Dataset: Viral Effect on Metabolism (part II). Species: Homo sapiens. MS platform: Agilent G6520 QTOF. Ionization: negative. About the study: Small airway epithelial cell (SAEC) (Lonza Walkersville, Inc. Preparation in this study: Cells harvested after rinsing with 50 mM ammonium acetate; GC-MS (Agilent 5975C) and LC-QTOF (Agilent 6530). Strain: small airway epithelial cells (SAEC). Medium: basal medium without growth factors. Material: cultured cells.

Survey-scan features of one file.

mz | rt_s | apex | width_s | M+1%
304.170 | 1021 | 1.2e3 | 73 | -
132.996 | 1021 | 1.1e3 | 43 | -
565.324 | 1021 | 1.0e3 | 26 | -
389.268 | 1022 | 8.0e2 | 114 | -
415.278 | 1023 | 9.9e2 | 9 | -
257.925 | 1023 | 8.7e2 | 69 | -
180.998 | 1025 | 8.6e2 | 11 | -
448.272 | 1026 | 1.2e3 | 44 | -
460.310 | 1026 | 1.0e3 | 14 | -
474.290 | 1026 | 8.3e2 | 9 | -
263.039 | 1028 | 8.5e2 | 17 | -
418.250 | 1028 | 8.4e2 | 19 | -
276.222 | 1029 | 1.2e3 | 141 | -
419.277 | 1029 | 1.0e3 | 8 | -
204.913 | 1030 | 1.3e3 | 125 | -
430.250 | 1030 | 7.8e2 | 46 | -
489.292 | 1031 | 1.2e3 | 12 | -
477.330 | 1031 | 1.1e3 | 93 | -
404.231 | 1031 | 8.8e2 | 77 | -
490.313 | 1031 | 7.8e2 | 14 | -
463.294 | 1032 | 1.4e3 | 6 | -
365.235 | 1032 | 1.3e3 | 7 | -
198.954 | 1032 | 1.1e3 | 13 | -
196.995 | 1032 | 9.5e2 | 51 | -
603.346 | 1032 | 8.4e2 | 33 | -
116.928 | 1033 | 9.2e2 | 12 | -
272.882 | 1035 | 8.6e2 | 15 | -
625.397 | 1035 | 7.8e2 | 44 | -
487.280 | 1037 | 1.1e3 | 59 | -
291.212 | 1038 | 7.6e2 | 25 | -
406.246 | 1039 | 8.8e2 | 61 | -
423.276 | 1041 | 1.4e3 | 40 | -
112.986 | 1041 | 9.2e2 | 11 | -
325.017 | 1041 | 8.0e2 | 21 | -
600.381 | 1041 | 8.0e2 | 33 | -
460.307 | 1042 | 8.4e2 | 22 | -
287.221 | 1042 | 7.4e2 | 25 | -
490.304 | 1043 | 8.2e2 | 22 | -
347.211 | 1044 | 1.2e3 | 141 | -
271.083 | 1044 | 8.3e2 | 25 | -
329.030 | 1044 | 7.9e2 | 11 | -
234.923 | 1045 | 9.7e2 | 34 | -
431.276 | 1045 | 9.2e2 | 39 | -
263.038 | 1046 | 9.0e2 | 18 | -
391.251 | 1047 | 1.6e3 | 114 | -
565.317 | 1047 | 8.7e2 | 7 | -
404.235 | 1048 | 7.9e2 | 32 | -
134.972 | 1048 | 7.8e2 | 7 | -
359.199 | 1048 | 7.5e2 | 39 | -
474.286 | 1049 | 9.7e2 | 48 | -
114.925 | 1049 | 7.8e2 | 18 | -
624.407 | 1050 | 1.2e3 | 194 | -
198.957 | 1050 | 1.1e3 | 15 | -
132.995 | 1050 | 9.7e2 | 22 | -
375.179 | 1050 | 7.8e2 | 8 | -
499.282 | 1051 | 8.4e2 | 13 | -
515.282 | 1053 | 7.5e2 | 20 | -
419.271 | 1054 | 1.1e3 | 35 | -
330.988 | 1054 | 9.0e2 | 42 | -
446.275 | 1055 | 7.8e2 | 16 | -
205.051 | 1055 | 7.5e2 | 8 | -
487.281 | 1056 | 1.2e3 | 78 | -
275.103 | 1056 | 9.1e2 | 29 | -
463.290 | 1057 | 1.6e3 | 39 | 37
253.219 | 1058 | 8.3e2 | 20 | -
490.313 | 1058 | 8.1e2 | 7 | -
209.070 | 1059 | 1.3e3 | 55 | -
591.335 | 1060 | 1.5e3 | 295 | -
431.272 | 1060 | 8.2e2 | 4 | -
600.377 | 1060 | 7.6e2 | 54 | -
365.230 | 1061 | 1.6e3 | 11 | -
461.291 | 1061 | 1.5e3 | 9 | -
418.255 | 1061 | 8.4e2 | 15 | -
1034.984 | 1061 | 7.6e2 | 7 | -
230.988 | 1062 | 9.0e2 | 9 | -
318.148 | 1062 | 7.7e2 | 50 | -
186.991 | 1063 | 1.3e3 | 6 | -
566.314 | 1063 | 7.7e2 | 44 | -
297.201 | 1064 | 9.8e2 | 62 | -
253.071 | 1065 | 8.7e2 | 29 | -
134.971 | 1065 | 8.4e2 | 12 | -
310.901 | 1065 | 8.3e2 | 47 | -
116.997 | 1065 | 7.6e2 | 10 | -
180.994 | 1066 | 9.3e2 | 19 | -
176.980 | 1066 | 7.9e2 | 9 | -
462.292 | 1066 | 7.9e2 | 30 | -
176.932 | 1067 | 9.3e2 | 10 | -
477.328 | 1068 | 1.0e3 | 6 | -
220.887 | 1068 | 8.1e2 | 43 | -
143.106 | 1069 | 1.3e3 | 16 | -
487.277 | 1069 | 1.1e3 | 9 | -
415.279 | 1069 | 8.5e2 | 42 | -
188.937 | 1069 | 8.3e2 | 20 | -
130.992 | 1069 | 7.4e2 | 9 | -
233.924 | 1070 | 1.2e3 | 40 | -
271.081 | 1070 | 7.5e2 | 18 | -
191.019 | 1071 | 1.6e3 | 8 | -
461.287 | 1071 | 1.5e3 | 15 | -
176.929 | 1071 | 1.1e3 | 36 | -
489.285 | 1072 | 1.3e3 | 40 | -
